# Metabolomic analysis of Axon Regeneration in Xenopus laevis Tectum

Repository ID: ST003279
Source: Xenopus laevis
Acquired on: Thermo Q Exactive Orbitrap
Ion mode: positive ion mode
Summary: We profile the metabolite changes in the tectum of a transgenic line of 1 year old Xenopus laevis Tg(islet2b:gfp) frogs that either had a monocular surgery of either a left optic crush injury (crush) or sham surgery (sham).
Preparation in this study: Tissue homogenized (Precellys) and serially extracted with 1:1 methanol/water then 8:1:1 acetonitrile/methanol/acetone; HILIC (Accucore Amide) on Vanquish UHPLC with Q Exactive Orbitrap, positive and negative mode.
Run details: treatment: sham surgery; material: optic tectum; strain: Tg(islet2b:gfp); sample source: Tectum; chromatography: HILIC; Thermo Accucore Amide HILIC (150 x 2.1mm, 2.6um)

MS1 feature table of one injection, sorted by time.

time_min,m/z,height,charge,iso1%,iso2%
0.88,459.328,9.7e4,-,-,-
0.88,946.774,9.6e4,1,59,-
0.88,531.385,9.5e4,-,-,-
0.88,376.258,9.4e4,-,-,-
0.88,525.287,9.4e4,-,-,-
0.88,518.310,9.2e4,-,-,-
0.88,387.086,9.1e4,-,-,-
0.88,305.167,9.1e4,-,-,-
0.88,75.100,9.1e4,-,-,-
0.88,337.145,9.0e4,-,-,-
0.88,268.211,9.0e4,-,-,-
0.88,431.246,8.9e4,-,-,-
0.88,481.260,8.3e4,-,-,-
0.88,252.143,8.2e4,-,-,-
0.88,547.359,8.1e4,1,57,-
0.88,503.333,7.5e4,1,44,-
0.88,527.310,7.5e4,-,-,-
0.88,106.086,7.5e4,-,-,-
0.88,752.513,7.4e4,-,-,-
0.88,669.417,7.2e4,-,-,-
0.88,503.354,7.2e4,-,-,-
0.90,102.055,1.2e5,-,-,-
0.94,95.061,5.9e5,-,-,-
0.94,87.100,5.7e5,-,-,-
0.94,101.108,1.5e5,-,-,-
0.97,327.072,1.4e5,-,-,-
0.97,204.058,1.3e5,-,-,-
1.04,95.061,1.4e5,-,-,-
1.04,106.046,1.0e5,-,-,-
1.13,279.093,8.6e5,1,17,-
1.13,300.325,8.0e5,1,20,-
1.13,333.334,7.5e5,-,-,-
1.13,342.336,6.8e5,-,-,-
1.13,282.315,5.9e5,1,21,7
1.13,233.201,4.6e5,1,14,-
1.13,318.291,4.1e5,-,-,-
1.13,118.123,3.7e5,-,-,-
1.13,460.268,3.5e5,-,-,-
1.13,346.310,3.0e5,-,-,-
1.13,217.104,2.6e5,-,-,-
1.13,340.320,2.5e5,1,19,-
1.13,220.090,2.5e5,-,-,-
1.13,144.982,2.4e5,-,-,-
1.13,118.086,2.3e5,-,-,-
1.13,153.138,2.1e5,-,-,-
1.13,368.351,2.0e5,1,24,-
1.13,204.059,2.0e5,-,-,-
1.13,228.268,2.0e5,-,-,-
1.13,314.304,2.0e5,-,-,-
1.13,203.175,1.9e5,-,-,-
1.13,326.377,1.8e5,-,-,-
1.13,437.192,1.8e5,1,23,-
1.13,141.138,1.7e5,-,-,-
1.13,139.123,1.6e5,-,-,-
1.13,208.118,1.6e5,-,-,-
1.13,277.113,1.6e5,-,-,-
1.13,349.182,1.6e5,-,-,-
1.13,155.144,1.5e5,-,-,-
1.13,119.118,1.5e5,-,-,-
1.13,296.294,1.5e5,-,-,-
1.13,273.167,1.5e5,-,-,-
1.13,312.289,1.4e5,-,-,-
1.13,270.278,1.4e5,-,-,-
1.13,438.378,1.3e5,-,-,-
1.13,195.122,1.3e5,-,-,-
1.13,132.102,1.3e5,-,-,-
1.13,179.063,1.3e5,-,-,-
1.13,116.107,1.3e5,-,-,-
1.13,321.130,1.2e5,-,-,-
1.13,320.288,1.2e5,-,-,-
1.13,409.182,1.2e5,-,-,-
1.13,125.107,1.2e5,-,-,-
1.13,173.107,1.2e5,-,-,-
1.13,146.980,1.2e5,-,-,-
1.13,393.208,1.2e5,-,-,-
1.13,399.250,1.1e5,-,-,-
1.13,320.294,1.0e5,-,-,-
1.13,231.127,1.0e5,-,-,-
1.13,410.347,9.9e4,-,-,-
1.13,90.977,9.8e4,-,-,-
1.13,313.320,9.7e4,-,-,-
1.13,251.185,9.0e4,-,-,-
1.13,414.214,8.7e4,-,-,-
1.13,543.247,8.3e4,-,-,-
1.13,330.315,8.2e4,-,-,-
1.13,264.092,7.9e4,-,-,-
1.13,127.123,7.5e4,-,-,-
1.25,233.201,5.0e5,-,-,-
1.25,81.045,4.6e5,-,-,-
1.25,95.061,4.3e5,-,-,-
1.25,284.339,1.4e5,-,-,-
1.25,698.533,1.1e5,-,-,-
1.25,121.016,9.1e4,-,-,-
1.25,327.072,8.7e4,-,-,-
1.25,429.372,7.7e4,-,-,-
1.25,97.040,7.5e4,-,-,-
1.36,340.320,1.1e6,-,-,-
1.36,343.339,7.1e5,-,-,-
1.36,146.980,4.3e5,-,-,-
1.36,370.367,3.7e5,-,-,-
1.36,121.974,3.3e5,-,-,-
1.36,302.284,3.2e5,-,-,-
1.36,174.149,2.2e5,-,-,-
1.36,541.261,2.1e5,-,-,-
1.36,600.467,1.8e5,-,-,-
1.36,220.079,1.6e5,-,-,-
1.36,598.342,1.6e5,-,-,-
1.36,145.133,1.5e5,-,-,-
1.36,199.101,1.5e5,-,-,-
1.36,540.425,1.5e5,-,-,-
1.36,172.133,1.3e5,-,-,-
1.36,946.775,1.2e5,-,-,-
1.36,399.307,1.2e5,-,-,-
1.36,196.144,1.2e5,-,-,-
1.36,516.294,1.1e5,-,-,-
1.36,473.264,1.1e5,-,-,-
1.36,136.062,1.1e5,-,-,-
1.36,458.144,1.0e5,-,-,-
1.36,774.607,1.0e5,-,-,-
1.36,431.246,9.9e4,-,-,-
1.36,521.335,9.9e4,-,-,-
1.36,164.040,9.5e4,-,-,-
1.36,590.425,9.4e4,-,-,-
1.36,114.066,9.0e4,-,-,-
1.36,420.276,8.5e4,-,-,-
1.36,740.434,8.5e4,-,-,-
1.36,224.185,8.3e4,-,-,-
1.36,244.227,8.3e4,-,-,-
1.36,181.133,8.2e4,-,-,-
1.36,425.286,8.1e4,-,-,-
1.36,513.418,7.9e4,-,-,-
1.36,434.311,7.9e4,-,-,-
1.36,181.056,7.4e4,-,-,-
1.36,543.429,7.4e4,-,-,-
1.36,420.331,7.4e4,-,-,-
1.36,465.349,7.4e4,-,-,-
1.36,460.253,7.3e4,-,-,-
1.39,173.078,1.6e5,-,-,-
1.39,277.077,9.6e4,-,-,-
1.39,298.128,7.2e4,-,-,-
1.43,526.430,1.1e6,1,31,-
1.43,195.122,1.1e6,-,-,-
1.43,87.092,1.1e6,-,-,-
1.43,438.378,1.1e6,1,26,-
1.43,581.365,1.1e6,-,-,-
1.43,527.273,1.1e6,1,31,-
1.43,91.054,1.1e6,-,-,-
1.43,270.315,1.0e6,-,-,-
1.43,374.341,1.0e6,1,26,-
1.43,430.243,9.9e5,-,-,-
1.43,398.240,9.9e5,-,-,-
1.43,208.118,9.7e5,-,-,-
1.43,449.286,9.6e5,-,-,-
1.43,414.336,9.5e5,-,-,-
1.43,302.284,9.4e5,-,-,-
1.43,571.300,9.3e5,1,5,-
1.43,285.327,9.2e5,-,-,-
1.43,468.440,9.2e5,1,27,-
1.43,129.139,9.2e5,-,-,-
1.43,482.404,9.1e5,1,30,-
1.43,299.305,9.0e5,1,5,-
1.43,499.221,9.0e5,-,-,-
1.43,312.362,9.0e5,-,-,-
1.43,330.315,8.8e5,-,-,-
1.43,729.417,8.8e5,-,-,-
1.43,564.358,8.4e5,1,5,-
1.43,432.237,8.4e5,1,29,-
1.43,615.326,8.3e5,-,-,-
1.43,258.278,8.2e5,-,-,-
1.43,570.456,8.2e5,1,35,-
1.43,763.378,8.1e5,-,-,-
1.43,160.133,8.1e5,-,-,-
1.43,742.449,8.1e5,1,31,40
1.43,268.211,8.1e5,-,-,-
1.43,625.391,8.1e5,1,34,-
1.43,512.415,8.0e5,-,-,-
1.43,371.091,8.0e5,-,-,-
1.43,173.107,8.0e5,-,-,-
1.43,233.078,8.0e5,-,-,-
1.43,272.294,8.0e5,-,-,-
1.43,443.333,7.9e5,-,-,-
1.43,90.977,7.9e5,-,-,-
1.43,127.123,7.7e5,-,-,-
1.43,188.164,7.6e5,-,-,-
1.43,285.289,7.6e5,-,-,-
1.43,454.373,7.5e5,-,-,-
1.43,172.979,7.2e5,-,-,-
1.43,465.260,7.1e5,-,-,-
1.43,394.352,7.1e5,-,-,-
1.43,114.128,7.0e5,-,-,-
1.43,468.388,6.9e5,-,-,-
1.43,483.247,6.9e5,-,-,-
1.43,299.121,6.9e5,-,-,-
1.43,487.359,6.8e5,-,-,-
1.43,547.359,6.8e5,1,45,-
1.43,410.347,6.8e5,-,-,-
1.43,614.483,6.8e5,-,-,-
1.43,498.399,6.7e5,1,7,-
1.43,390.336,6.7e5,-,-,-
1.43,158.154,6.6e5,-,-,-
